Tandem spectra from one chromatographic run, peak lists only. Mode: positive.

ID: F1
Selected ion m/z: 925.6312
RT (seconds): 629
m/z	rel_int
56.9429	8
82.9517	8
87.0410	30
88.0484	9
100.0810	10
115.0706	17
117.0848	22
119.0965	8
137.1031	8
145.0793	16
157.1120	10
175.1270	28
200.1204	15
203.1185	55
204.1231	10
221.1338	10
229.1443	10
233.1625	19
247.1144	9
250.1895	9
256.1455	9
261.1571	10
296.0962	8
319.2034	12
341.1783	12
369.0697	9
371.2251	8
399.2129	8
458.7987	10
468.2788	8
493.3764	9
655.4832	8
668.8189	8
921.9803	100
922.9801	29
923.9854	13

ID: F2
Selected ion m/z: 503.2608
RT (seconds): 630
m/z	rel_int
167.0400	6
167.0657	9
186.9904	6
187.1073	6
191.1397	7
199.1370	7
225.0953	7
265.1461	6
296.1869	5
328.0303	7
333.0834	5
339.1440	6
342.4026	6
347.1718	8
365.0984	6
366.0872	9
366.1252	6
399.2197	6
401.2151	6
401.2950	6
411.2563	6
412.2483	5
413.2499	8
415.2163	8
437.1707	6
439.1806	6
447.2074	6
454.4462	8
457.2521	18
457.2900	8
458.2556	5
459.2646	7
460.7868	5
500.3438	6
501.3438	12
503.2618	100

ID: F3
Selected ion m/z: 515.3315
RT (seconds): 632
m/z	rel_int
105.0748	8
113.0560	9
130.9550	10
165.0744	10
190.8931	18
218.8717	10
231.1321	12
237.1029	6
243.1281	10
279.0009	6
283.2640	9
292.8150	9
297.7923	11
303.8155	7
315.1988	6
341.8018	8
345.1249	7
352.9912	7
363.7728	13
381.7755	8
391.2144	7
400.2306	9
408.7625	6
409.7800	7
411.2501	12
426.7736	6
468.3429	11
469.3051	11
469.3372	8
471.3074	6
471.7953	8
512.4736	9
513.2389	8
513.3515	8
513.3920	11
515.3317	100

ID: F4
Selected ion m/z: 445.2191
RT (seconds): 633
m/z	rel_int
85.0990	19
94.0346	16
116.0449	12
127.1404	9
139.0635	10
148.0394	11
149.0182	14
167.0618	9
175.0589	8
181.9348	11
191.0942	12
204.8281	12
213.1532	11
226.1147	10
226.1416	12
235.1837	12
251.0768	14
258.0992	11
271.1302	8
272.9532	9
274.2587	9
279.9438	11
284.1101	9
341.1738	22
342.1812	8
343.0293	9
353.2029	8
357.1667	14
399.2178	33
400.1060	11
400.2321	15
429.3551	9
439.4980	16
443.2695	26
443.3084	15
445.2180	100

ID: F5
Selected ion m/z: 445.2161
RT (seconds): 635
m/z	rel_int
74.9320	8
82.9862	11
97.0945	12
107.9603	5
115.9648	7
119.0788	9
137.0909	6
140.9536	5
183.0559	6
193.1179	9
208.9497	8
211.9663	4
213.0820	6
224.1296	7
273.1614	5
277.1613	5
283.1472	5
300.1160	5
307.1895	5
341.1776	16
342.1803	4
353.1965	5
353.2227	9
369.8606	5
385.1589	5
391.1787	4
399.2145	31
399.2684	5
400.2184	18
417.2174	8
418.7130	7
423.1954	6
442.3206	4
443.2283	5
443.3069	17
445.2144	100

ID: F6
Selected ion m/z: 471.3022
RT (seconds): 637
m/z	rel_int
82.9387	10
115.0691	12
120.9599	7
132.9763	8
138.1584	5
172.1078	9
174.1663	7
190.8804	8
211.1008	8
274.7824	9
282.9586	9
283.8287	7
285.1162	8
288.0575	9
305.1151	6
355.1853	9
411.4858	6
425.2244	6
427.2272	6
429.2635	8
469.3100	9
471.3020	100

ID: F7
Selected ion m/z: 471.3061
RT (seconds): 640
m/z	rel_int
133.0759	11
142.0395	6
177.1052	8
273.9318	5
276.1440	7
290.9517	5
329.1652	8
331.1229	8
337.1915	6
344.7052	8
415.2843	5
423.3278	9
426.2655	9
426.3189	7
430.9614	7
438.0056	4
451.2554	6
461.7548	4
468.4427	7
469.2520	8
469.3166	5
469.3640	10
469.5104	7
471.3070	100

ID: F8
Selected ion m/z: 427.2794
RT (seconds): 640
m/z	rel_int
71.0753	8
90.9714	9
121.0571	7
154.9778	8
172.1561	7
173.0257	7
177.0840	9
186.1817	6
191.0770	10
192.9474	5
200.1913	16
214.1985	6
228.2232	6
247.1194	5
256.2428	8
258.8972	9
259.1084	6
284.6923	6
285.2902	9
289.0019	5
297.2723	7
312.3187	6
315.0871	5
329.9736	6
332.0967	7
355.2031	7
365.0832	6
369.2199	7
419.3860	9
422.2324	5
423.1315	6
424.4275	31
425.1663	10
425.2668	7
425.4351	22
427.2804	100

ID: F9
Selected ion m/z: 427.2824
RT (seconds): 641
m/z	rel_int
100.0699	10
106.9619	9
114.0855	12
133.0837	10
152.9439	7
175.0331	11
185.0401	9
200.1947	6
201.1947	11
228.2137	12
230.1750	5
243.2334	10
252.7624	10
256.2605	7
257.2224	10
262.1622	9
262.9095	6
285.2816	11
294.9312	7
298.2898	6
317.2703	9
324.3057	11
328.1656	6
340.7843	6
361.0252	8
398.9508	8
399.2924	7
401.2611	11
407.0800	7
424.4302	20
424.9601	8
424.9888	7
425.2307	7
425.4307	12
427.2831	100

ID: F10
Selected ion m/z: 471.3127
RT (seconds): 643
m/z	rel_int
97.0632	11
103.0520	10
118.9706	13
123.0710	11
133.0805	9
141.8146	6
176.9707	9
177.1188	8
191.8918	7
219.0297	9
222.1298	8
226.1387	6
299.9810	5
301.0908	11
301.1908	9
305.8594	8
306.8928	7
309.1537	12
311.1738	7
311.2018	9
313.2180	5
331.2154	6
337.8364	9
371.1540	6
381.7724	5
407.9470	11
425.3048	18
427.2420	7
428.2493	7
428.2946	6
429.3155	7
469.2318	7
469.3741	5
471.3112	100

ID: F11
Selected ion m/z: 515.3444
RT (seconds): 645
m/z	rel_int
87.0395	11
149.0171	8
158.9574	7
181.9367	6
182.9490	6
184.8929	7
190.8958	14
231.0134	8
231.0496	9
257.2631	6
261.1070	7
261.1424	8
271.9922	8
276.9521	7
278.7846	7
283.2602	11
284.2648	9
310.9672	6
318.7877	6
333.0056	10
336.7817	8
339.3513	7
354.7941	8
359.8106	10
368.2650	9
370.2093	8
449.3788	7
468.1124	10
469.2917	11
471.3093	7
512.1384	10
512.3634	6
512.4039	7
513.3764	8
513.4349	7
515.3416	100

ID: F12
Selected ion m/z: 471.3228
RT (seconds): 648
m/z	rel_int
87.0444	12
119.9537	6
135.0798	7
188.0771	6
189.0489	12
223.0907	10
272.0911	8
279.0010	7
301.1297	6
314.9597	7
325.1487	5
363.7746	6
383.2676	6
423.8126	5
426.3127	5
442.3958	8
450.9456	8
468.7428	8
469.2120	5
469.3280	10
471.3272	100

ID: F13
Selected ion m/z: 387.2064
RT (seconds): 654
m/z	rel_int
113.9955	13
115.9725	14
122.9875	9
138.8247	14
139.9913	9
149.8840	14
163.0127	14
192.9642	7
212.0259	10
219.0391	8
219.0655	12
222.9816	14
227.0970	9
283.1521	17
283.1566	11
283.2391	9
295.1932	19
304.9801	14
305.0045	7
317.1815	8
319.0040	8
320.9670	8
321.1451	14
324.3594	10
327.1617	9
329.1640	10
339.2307	9
341.1982	26
341.3256	6
342.1993	19
344.2508	9
344.3651	8
374.6529	8
385.2604	39
385.3329	9
387.2051	100

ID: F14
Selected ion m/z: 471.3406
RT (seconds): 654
m/z	rel_int
100.9556	10
101.0694	7
164.9372	7
165.1236	9
190.9041	6
193.1244	8
203.1812	7
214.9481	9
227.0611	8
232.2246	5
234.9805	12
249.0319	6
252.8835	5
283.1956	6
287.0594	6
327.2121	6
327.2660	5
337.1415	6
338.3378	6
371.1173	8
388.9706	5
392.8934	11
400.1019	8
404.9839	9
405.1719	5
406.3733	8
416.9044	8
419.3841	8
423.3424	7
425.3327	7
426.2885	5
467.6813	8
469.0839	5
469.2734	6
469.3112	6
471.3368	100

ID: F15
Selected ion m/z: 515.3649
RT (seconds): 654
m/z	rel_int
184.8982	6
190.9034	17
199.2109	6
203.0480	7
203.9953	8
212.0346	7
251.0312	6
270.9592	7
283.1354	6
283.2695	5
290.8849	6
293.9989	7
294.8005	6
301.1697	8
313.2004	6
318.7910	8
331.1833	7
337.8188	6
363.7930	7
369.2240	6
370.2484	8
383.2245	6
393.8318	6
403.0858	5
411.2823	6
427.2578	8
434.9931	6
451.3940	6
461.3145	6
468.7783	8
469.3170	6
470.3223	5
474.2866	10
510.2236	7
512.5028	11
515.3686	100

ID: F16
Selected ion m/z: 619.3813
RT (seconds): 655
m/z	rel_int
87.0247	12
103.0133	12
121.1053	10
163.1091	12
175.0342	8
184.0639	17
199.1548	9
236.9777	10
246.9375	10
247.1313	8
284.8251	11
287.9628	8
295.0327	9
319.1922	9
325.8470	10
334.2475	11
336.8439	10
352.7978	11
353.0667	10
353.9675	11
365.1176	8
373.3918	9
393.9699	10
458.0113	9
515.3234	17
538.0156	8
540.0262	11
544.3654	8
553.4102	8
559.3749	10
573.3690	12
575.3917	8
578.3929	8
617.4222	35
617.8124	10
619.3795	100

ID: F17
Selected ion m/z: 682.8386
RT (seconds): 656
m/z	rel_int
87.0467	10
99.0848	8
115.0761	10
117.0963	7
145.0912	11
157.1066	6
200.1263	8
203.1362	17
233.1843	8
261.1749	8
354.2368	8
383.1554	11
384.1554	9
417.2567	7
418.2533	8
439.2175	24
440.2151	20
481.3213	10
495.2818	80
496.2834	45
497.2881	11
510.3501	6
533.3458	8
546.3964	6
551.3466	100
552.3502	56
553.3530	19
607.4083	75
608.4139	33
609.4196	12
631.4373	8
663.4748	64
664.4768	28
671.0088	6

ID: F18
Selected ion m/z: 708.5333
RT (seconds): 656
m/z	rel_int
90.9771	4
115.0839	4
132.1027	3
137.1331	3
241.0278	4
251.0527	4
275.9589	3
365.1152	5
372.2671	4
383.1458	3
439.2170	24
440.2196	9
468.3700	4
495.2812	70
496.2827	25
497.2894	9
498.3584	3
539.1099	4
550.2683	3
551.3464	100
551.4277	7
552.3510	38
553.3477	6
554.3544	5
596.7681	3
607.4106	69
607.5062	5
608.3187	3
608.4120	34
609.4143	10
663.4728	66
663.5796	4
664.4779	38
665.4803	6
705.4807	6
706.4899	5

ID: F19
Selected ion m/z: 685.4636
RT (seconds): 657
m/z	rel_int
87.0490	4
117.0930	3
157.1278	2
186.1363	2
200.1292	3
203.1348	3
229.1511	3
233.1828	1
261.1823	2
287.1926	2
303.2245	1
319.2264	2
417.2642	2
452.3067	4
487.3307	2
496.2847	7
497.2906	3
509.3426	1
552.3460	3
553.3516	6
554.3508	2
591.3928	2
592.3954	2
604.4413	2
608.4208	2
609.4250	5
610.4175	1
619.3970	1
626.4266	2
632.7717	1
649.4404	2
664.4772	2
666.4910	2
683.4741	2
685.4639	100

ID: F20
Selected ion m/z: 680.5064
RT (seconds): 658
m/z	rel_int
87.0476	8
117.0954	4
203.1369	4
383.1594	4
384.1624	3
417.2634	4
439.2194	21
440.2234	8
495.2852	100
496.2897	30
496.3705	3
497.2908	8
551.3495	64
552.3541	29
553.3597	5
607.4150	67
608.4173	26
609.4186	6
663.4784	39
664.4799	20
665.4785	5
677.4374	3
678.4368	3

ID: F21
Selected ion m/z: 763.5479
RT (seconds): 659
m/z	rel_int
101.0751	100
102.0750	7
117.0962	8
132.9896	6
163.0031	5
168.0725	7
190.9737	8
208.9611	5
212.0676	7
213.1082	7
223.1759	5
224.1540	6
258.9659	6
295.1988	6
327.1500	5
354.9811	6
366.1166	5
368.2194	6
387.2274	6
397.0296	5
427.3275	5
429.0059	7
437.2101	5
459.0843	7
533.3510	7
555.2884	5
583.0270	7
598.3284	5
626.4422	6
633.3226	6
652.9693	8
656.3824	6
686.0059	6
701.9843	6
711.3700	8
721.4962	6

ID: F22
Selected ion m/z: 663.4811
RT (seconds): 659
m/z	rel_int
87.0475	13
117.0983	9
136.0678	15
149.1017	10
151.0769	9
161.1353	9
181.1365	10
203.1390	16
215.1708	11
221.1461	10
257.0977	9
285.7158	9
321.2438	8
356.7926	12
363.0079	8
383.1496	8
384.1548	8
409.1349	9
411.2367	8
423.2739	9
439.2234	44
440.2287	18
492.0321	8
494.7478	9
495.2874	100
496.2436	9
496.2878	52
497.2952	10
551.3515	42
552.3551	17
553.3462	9
582.0242	8
607.4155	42
608.4140	17
609.4149	13
663.4757	28

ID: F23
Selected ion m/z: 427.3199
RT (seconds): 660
m/z	rel_int
101.0725	16
132.9919	7
152.8758	10
157.0556	7
165.0936	9
171.0287	7
190.9091	7
210.0027	9
216.0407	8
253.0875	7
253.9928	8
254.9823	8
272.1371	6
294.9871	9
308.9811	7
310.3210	6
356.2370	7
361.9708	7
362.2129	9
377.4550	7
381.1332	7
381.2871	5
383.2863	7
425.2950	7
425.3736	8
427.3208	100

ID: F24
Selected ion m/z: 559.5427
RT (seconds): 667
m/z	rel_int
88.0518	2
133.0936	2
151.0314	2
178.1400	2
180.0022	2
220.0843	2
229.1836	2
234.2098	2
255.0790	3
305.6720	2
373.2205	2
386.4280	2
386.4593	2
393.0332	2
398.1299	2
402.2341	2
409.1573	2
427.6999	2
459.3212	2
472.2915	2
504.4464	2
510.1599	2
513.4520	2
515.3328	6
516.9356	3
517.3560	2
518.3513	2
538.8685	2
545.4554	2
554.5221	2
555.5539	2
556.6744	2
557.5684	2
559.5426	100

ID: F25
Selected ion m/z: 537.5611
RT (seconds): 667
m/z	rel_int
281.3068	19
282.2914	100
283.2947	27
299.3187	33
300.3217	7

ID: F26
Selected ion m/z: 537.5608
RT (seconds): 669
m/z	rel_int
281.3086	22
282.2919	100
283.2948	19
299.3200	21
300.3197	4

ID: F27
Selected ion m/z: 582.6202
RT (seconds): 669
m/z	rel_int
113.1404	5
115.0814	5
117.9634	4
123.1186	4
179.0009	4
189.2344	5
195.0377	4
242.9985	4
254.2549	4
255.2984	4
271.2842	5
274.2979	4
279.2955	5
281.3074	31
282.2928	100
283.2946	32
285.0158	5
299.3198	32
300.2467	5
300.3238	16
301.3259	4
310.3266	4
313.2050	4
325.3102	5
382.0367	4
408.3299	5
435.9835	4
536.3799	4
537.5551	7
537.6469	4
538.5645	9
539.5673	8
540.0096	4
540.5641	4
579.3741	4
581.0789	4

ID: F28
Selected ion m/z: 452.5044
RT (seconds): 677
m/z	rel_int
88.0819	8
90.9825	10
98.9668	8
115.9690	8
117.0586	8
117.9637	6
163.0021	7
193.1825	5
200.2095	13
201.2164	15
201.8997	6
205.1385	7
211.9539	7
213.1161	7
214.2582	5
228.2379	11
229.2447	14
245.0146	7
247.1040	5
256.2781	10
256.2842	6
257.2947	7
270.2867	5
303.8304	6
310.0824	7
312.3374	6
319.0202	5
336.8280	7
354.3930	5
365.8996	5
383.2472	6
384.9889	8
385.1956	8
422.3326	6
450.3094	8
452.5034	100

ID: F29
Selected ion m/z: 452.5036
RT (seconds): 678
m/z	rel_int
80.9502	9
125.1388	9
129.0745	8
144.1419	10
145.0264	10
154.9984	7
160.9803	11
167.0113	9
180.0882	9
194.2005	11
200.2111	21
209.0320	11
217.0871	7
228.2407	9
231.9858	7
236.9385	7
244.1502	10
250.0627	8
257.2690	11
265.0306	7
268.2998	8
279.0504	10
287.1348	9
293.8607	8
319.0023	9
362.8976	9
365.1316	10
368.4021	7
370.2206	10
387.2270	8
390.0174	7
409.9836	9
422.2506	10
449.1877	7
450.2249	9
452.5059	100

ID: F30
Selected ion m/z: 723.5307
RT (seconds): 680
m/z	rel_int
87.0468	100
97.0736	17
100.0874	20
117.0979	40
117.1230	16
140.9778	18
145.0947	40
175.1391	31
200.1312	26
203.1394	47
207.1564	16
229.1525	17
233.1837	27
235.1669	17
258.1722	25
261.1781	27
291.2280	16
316.2211	18
385.2573	18
391.7861	18
414.2923	17
423.2868	22
423.7903	19
475.3049	23
560.4209	16
591.3905	17
598.9808	16
627.4584	20
649.4547	19
650.4500	24
655.9912	21
709.5271	16
709.8470	18

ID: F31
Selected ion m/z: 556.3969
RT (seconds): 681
m/z	rel_int
87.0470	100
87.0600	80
115.0816	45
117.0960	59
133.0909	96
140.0610	56
163.0121	47
163.0781	65
164.0035	57
164.9252	52
195.1380	50
203.1358	44
213.0229	45
213.0984	52
220.9824	52
237.0056	55
240.9764	45
270.2930	53
304.1697	66
311.3101	47
316.1254	53
328.8630	51
331.0550	77
336.2514	46
365.1155	52
369.0470	48
397.3063	66
400.2759	61
443.0109	48
450.9166	58
506.9647	50
509.4521	45
515.0119	52
536.3900	58
553.8599	68
556.3898	45

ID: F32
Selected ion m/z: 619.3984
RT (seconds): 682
m/z	rel_int
101.0742	6
115.9747	6
158.9637	6
161.0231	6
213.1507	7
224.2809	6
227.1093	8
230.9935	5
255.2385	6
262.2705	5
265.9342	6
282.0437	8
283.2762	6
289.2135	8
359.0673	7
365.1227	7
367.0028	6
383.0211	9
426.0129	8
456.0086	9
457.3604	6
488.3477	6
540.0317	13
553.0093	8
554.0009	6
565.0516	10
573.4028	12
573.4613	7
575.0382	7
577.3479	7
594.9294	6
595.4193	7
617.3106	6
617.4058	8
617.4238	5
619.4005	100

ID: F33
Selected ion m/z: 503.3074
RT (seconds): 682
m/z	rel_int
118.9806	8
130.0180	9
132.9907	17
145.9062	9
160.9828	9
164.0111	7
167.0292	9
177.9389	7
233.0800	9
237.0271	10
245.0766	7
255.1464	9
303.1316	9
312.0209	8
314.0963	9
322.2664	8
335.2023	8
341.2018	9
345.1867	8
347.2397	9
353.2520	9
357.0622	7
365.1279	13
366.1253	7
373.1985	7
399.2518	23
411.3022	8
434.3999	9
437.2001	10
457.3028	18
458.3094	20
459.3011	9
465.2768	9
472.8244	8
501.3447	7
503.3098	100

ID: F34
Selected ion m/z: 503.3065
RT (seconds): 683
m/z	rel_int
115.9617	8
118.9804	12
133.9863	14
134.1048	10
161.0229	8
197.1283	9
198.9412	9
199.0141	9
200.9624	8
225.1299	11
239.1740	9
265.0009	11
283.1595	8
303.0850	10
306.0966	12
313.2226	9
320.2598	8
324.2246	8
331.8471	9
365.1159	27
374.9897	11
387.2144	9
399.1346	10
399.2569	14
430.2368	8
432.0655	11
435.2159	9
437.2073	11
457.3028	25
458.3021	26
460.3108	9
465.0402	8
466.0182	12
501.3558	8
501.4554	11
503.3028	100

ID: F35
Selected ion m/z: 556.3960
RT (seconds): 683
m/z	rel_int
87.0464	62
94.0724	41
107.0746	47
118.0951	46
128.0441	44
133.0914	54
145.0524	39
161.0834	53
166.9801	57
177.1333	54
190.9146	50
203.1496	60
222.0177	62
245.0170	43
255.2635	42
258.2675	39
283.1963	49
284.2841	45
285.2911	39
289.0170	45
299.3345	58
309.2349	41
325.8016	47
328.2246	41
331.1666	47
353.2066	39
359.2212	49
365.1223	100
371.2418	45
385.2180	71
424.0532	39
472.0070	42
515.0385	41
530.8737	41
553.3687	71
553.8685	60

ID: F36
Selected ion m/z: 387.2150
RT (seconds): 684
m/z	rel_int
107.9872	6
115.9701	9
139.0829	11
150.9451	15
177.0000	11
177.1349	9
183.0602	6
200.0716	10
215.1943	9
230.9887	8
241.1103	10
259.1005	8
269.1318	7
283.1689	20
299.9556	5
305.9730	12
309.8731	9
314.7883	8
327.1862	10
331.2695	10
339.1715	10
341.2071	47
342.2066	6
371.2893	7
384.3031	11
384.9971	8
385.2728	24
387.2123	100

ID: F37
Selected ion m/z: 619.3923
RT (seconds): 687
m/z	rel_int
123.1200	9
131.0573	15
163.0108	12
163.1555	10
211.1453	9
237.0008	9
283.2715	13
288.8868	11
289.9488	10
291.2264	9
323.2104	11
344.8665	11
347.3370	14
349.1103	10
369.0060	11
381.0908	10
394.0093	11
395.0360	10
396.9943	11
397.0339	12
430.2177	11
456.0017	12
515.4561	11
527.0115	12
540.0251	12
540.9630	9
551.1973	13
573.3846	22
574.4003	10
594.4014	10
616.4813	10
616.6003	11
616.6738	11
617.4312	20
617.5100	14
619.3895	100

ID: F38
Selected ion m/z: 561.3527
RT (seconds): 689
m/z	rel_int
95.0895	9
98.9251	8
113.9433	7
117.9678	6
123.0988	8
139.0815	6
158.9846	7
165.0999	6
175.0020	6
184.8977	6
195.0100	7
216.0189	6
228.9041	6
234.9928	6
258.1221	14
271.1234	7
292.7638	7
294.9926	7
310.3313	8
319.1296	7
353.1545	6
393.0102	6
399.2539	7
469.3375	7
470.3415	6
474.2904	7
513.3898	8
515.3419	14
516.3369	13
517.2620	7
523.0519	7
558.1444	7
559.3063	6
559.4069	43
559.5430	100
561.3541	76

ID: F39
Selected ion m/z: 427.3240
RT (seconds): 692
m/z	rel_int
73.0044	13
117.9659	8
119.9673	8
132.9978	12
135.9741	7
136.0808	7
138.0685	8
140.9850	8
149.0255	7
156.0398	7
192.2029	9
207.1080	8
236.1498	6
252.0947	6
258.9044	5
301.0301	10
317.1801	9
322.9632	8
324.3402	5
333.0443	10
341.2353	6
358.9925	8
361.0294	7
365.1167	7
379.9192	5
381.3174	9
381.4553	7
382.1117	8
383.2629	6
386.9848	8
425.2179	8
425.3778	7
425.4762	11
427.3246	100

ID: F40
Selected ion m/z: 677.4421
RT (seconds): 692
m/z	rel_int
87.0458	13
105.0338	10
123.0858	11
158.9664	11
172.9336	11
189.0190	10
224.1146	9
237.0948	9
241.1156	11
242.2920	11
269.0625	11
274.1243	11
289.0517	10
295.9537	9
302.9786	11
358.0025	12
365.1205	10
371.1816	10
383.1578	10
388.8564	11
395.0633	13
417.0869	15
439.2245	12
496.9573	10
539.3970	14
551.3330	10
570.9940	10
623.4615	12
631.4316	20
639.1507	9
652.4577	11
652.9758	13
664.5021	10
675.3477	14
675.4789	12
677.4435	100

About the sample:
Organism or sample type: Homo sapiens
Mass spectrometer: maXis
Study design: Human breast milk was extracted with different solvents (methanol and ethanol at 50% and 80%) to compare extraction efficiency. Samples were analysed by C18 reversed-phase UHPLC-MS/MS in positive mode.
Sample: material: breast milk; method: C18 RP-UHPLC, positive mode, maXis Impact; extract: 50% ethanol
Study: Breast Milk metabolomics - Solvent Screen - take 2
